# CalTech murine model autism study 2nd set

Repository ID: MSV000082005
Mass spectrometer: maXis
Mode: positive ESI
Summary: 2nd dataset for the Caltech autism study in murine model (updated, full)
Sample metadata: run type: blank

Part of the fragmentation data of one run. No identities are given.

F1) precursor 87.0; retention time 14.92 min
  87.0;100
  77.0;67

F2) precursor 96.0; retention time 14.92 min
  96.0;100
  87.0;44
  86.0;30
  90.9;19
  92.1;17
  85.0;16
  88.5;14
  85.5;9
  92.7;8
  95.9;8
  92.8;5

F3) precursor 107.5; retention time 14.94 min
  97.5;100
  98.5;52
  95.0;23
  86.0;22
  107.5;15
  88.5;8
  104.5;8
  77.0;6
  89.0;6
  87.0;6
  104.0;6
  96.5;4
  96.0;4
  86.0;4
  89.5;4
  95.5;4
  86.5;4
  93.0;3
  98.0;3

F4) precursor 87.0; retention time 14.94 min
  87.0;100
  82.0;27
  77.0;25
  75.0;24

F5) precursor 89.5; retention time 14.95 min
  87.0;100
  87.5;8
  78.0;7
  86.5;4
  86.0;4

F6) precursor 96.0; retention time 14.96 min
  87.0;100
  96.0;54
  90.9;28
  78.0;16
  86.0;12
  86.5;6
  94.0;5
  92.4;5
  95.9;4

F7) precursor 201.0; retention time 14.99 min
  159.0;100
  115.0;82
  128.9;61
  147.0;61
  177.0;45
  135.9;28
  154.0;20
  145.9;17
  107.9;14
  117.9;13
  90.9;13
  97.0;9
  130.0;9
  183.0;8
  190.0;8
  125.0;8
  178.0;8
  144.0;7
  150.0;7
  125.0;7
  135.0;7
  157.9;7

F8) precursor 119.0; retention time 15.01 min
  117.0;100
  108.5;37
  119.0;32
  112.0;24
  83.9;24
  97.1;22
  100.5;22
  100.9;19
  105.0;18
  101.0;17
  86.9;17
  90.9;17
  118.9;17
  103.0;14
  104.0;13
  85.9;9
  97.9;9
